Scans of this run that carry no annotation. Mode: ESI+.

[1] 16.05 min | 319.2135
109.100; I=5 | 119.084; I=7 | 133.102; I=4 | 161.135; I=4 | 203.145; I=7 | 204.152; I=15 | 205.161; I=6 | 217.155; I=5 | 255.213; I=10 | 273.221; I=100
274.226; I=19 | 275.233; I=5 | 301.223; I=9

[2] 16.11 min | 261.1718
55.054; I=5 | 60.045; I=6 | 81.065; I=5 | 83.083; I=8 | 93.068; I=8 | 95.090; I=11 | 97.059; I=5 | 97.078; I=6 | 105.068; I=33 | 119.084; I=8
133.101; I=100 | 134.100; I=15 | 135.112; I=7 | 184.082; I=9

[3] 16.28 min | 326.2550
81.068; I=9 | 95.085; I=14 | 97.069; I=8 | 109.099; I=14 | 111.081; I=17 | 121.100; I=7 | 123.116; I=10 | 133.101; I=6 | 135.116; I=12 | 147.122; I=6
149.134; I=7 | 151.108; I=24 | 161.133; I=6 | 165.119; I=8 | 165.163; I=22 | 179.139; I=8 | 189.160; I=5 | 191.173; I=5 | 245.226; I=33 | 246.228; I=5
263.237; I=100 | 264.242; I=19

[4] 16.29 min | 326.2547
81.068; I=6 | 85.063; I=5 | 97.063; I=11 | 107.085; I=5 | 109.102; I=6 | 121.100; I=6 | 123.081; I=5 | 135.113; I=10 | 149.131; I=10 | 151.110; I=10
153.126; I=8 | 165.128; I=7 | 165.162; I=16 | 167.150; I=5 | 189.168; I=8 | 193.161; I=6 | 245.225; I=35 | 246.230; I=8 | 263.235; I=100 | 264.239; I=22
265.247; I=6 | 291.230; I=11

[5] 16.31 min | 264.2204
60.043; I=9 | 69.071; I=15 | 81.070; I=34 | 83.081; I=9 | 93.070; I=27 | 95.086; I=34 | 97.065; I=12 | 97.104; I=9 | 105.071; I=12 | 107.085; I=25
109.100; I=17 | 111.082; I=11 | 119.082; I=8 | 121.101; I=100 | 122.103; I=11 | 123.123; I=12 | 133.100; I=8 | 135.114; I=10 | 137.093; I=8 | 149.132; I=30
151.109; I=8 | 205.190; I=13

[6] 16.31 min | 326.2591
81.068; I=5 | 83.082; I=7 | 95.087; I=9 | 97.064; I=8 | 107.089; I=5 | 123.077; I=7 | 135.112; I=6 | 137.094; I=7 | 151.108; I=22 | 151.157; I=7
153.128; I=9 | 161.132; I=7 | 165.160; I=15 | 175.156; I=4 | 177.166; I=5 | 179.148; I=8 | 205.112; I=7 | 205.190; I=5 | 245.226; I=40 | 246.226; I=10
263.238; I=100 | 264.240; I=18

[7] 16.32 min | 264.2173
60.043; I=9 | 69.069; I=6 | 81.072; I=43 | 83.084; I=7 | 93.071; I=14 | 94.078; I=5 | 95.086; I=27 | 96.087; I=6 | 97.102; I=13 | 107.088; I=15
109.100; I=11 | 111.083; I=12 | 121.100; I=100 | 122.106; I=13 | 123.120; I=10 | 133.117; I=5 | 135.115; I=13 | 137.126; I=11 | 149.132; I=27 | 163.148; I=6
189.161; I=6 | 205.196; I=9

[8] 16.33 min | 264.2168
69.068; I=14 | 79.054; I=6 | 81.069; I=36 | 83.087; I=7 | 91.050; I=6 | 93.070; I=20 | 95.087; I=19 | 105.078; I=6 | 107.089; I=12 | 109.103; I=9
111.080; I=6 | 119.090; I=8 | 121.100; I=100 | 123.078; I=7 | 123.114; I=12 | 135.078; I=5 | 135.114; I=14 | 147.080; I=9 | 149.132; I=24 | 189.158; I=8
205.190; I=13 | 245.223; I=5

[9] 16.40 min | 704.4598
201.153; I=6 | 271.204; I=6 | 275.251; I=6 | 289.211; I=11 | 297.285; I=6 | 315.191; I=9 | 317.213; I=66 | 318.216; I=10 | 319.234; I=6 | 332.185; I=6
333.202; I=11 | 335.222; I=100 | 336.222; I=30 | 336.293; I=10 | 337.208; I=6 | 338.236; I=6 | 351.207; I=9 | 353.231; I=9 | 667.376; I=6 | 667.477; I=7
668.423; I=6 | 669.447; I=7

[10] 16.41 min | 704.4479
111.080; I=7 | 153.118; I=6 | 245.186; I=5 | 289.216; I=13 | 299.191; I=10 | 315.196; I=7 | 317.214; I=53 | 318.217; I=15 | 319.211; I=6 | 333.201; I=8
335.220; I=100 | 336.219; I=30 | 337.225; I=5 | 353.230; I=10 | 354.239; I=6 | 651.488; I=8 | 667.417; I=9 | 668.404; I=8 | 668.475; I=6 | 669.440; I=6
687.476; I=7 | 688.488; I=6

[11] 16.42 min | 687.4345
147.080; I=11 | 271.250; I=9 | 289.212; I=19 | 299.191; I=14 | 305.214; I=12 | 317.211; I=100 | 318.212; I=23 | 319.219; I=16 | 333.200; I=20 | 334.215; I=10
335.218; I=70 | 336.217; I=18 | 337.239; I=38 | 338.228; I=9 | 353.233; I=11 | 633.411; I=24 | 634.419; I=12 | 651.441; I=28 | 652.422; I=10 | 653.476; I=11
669.427; I=13 | 670.414; I=10

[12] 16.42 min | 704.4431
259.194; I=5 | 290.213; I=9 | 299.196; I=6 | 315.230; I=6 | 317.209; I=44 | 317.293; I=5 | 318.202; I=5 | 319.221; I=8 | 323.266; I=5 | 333.210; I=6
335.218; I=100 | 336.219; I=20 | 337.238; I=8 | 351.221; I=6 | 353.232; I=12 | 397.200; I=5 | 668.405; I=10 | 669.486; I=6 | 670.413; I=5 | 687.457; I=6
688.429; I=5 | 698.543; I=6

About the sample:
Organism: Eremophila macmillaniana
Mass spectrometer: micrOTOF-Q II
Preparation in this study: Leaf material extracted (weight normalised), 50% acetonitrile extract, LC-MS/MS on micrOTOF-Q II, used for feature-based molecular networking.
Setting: eremean
Material: leaf extract
Phylogenetic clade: h11
Study: Plant tribe Myoporeae: 291 species and subspecies
Repository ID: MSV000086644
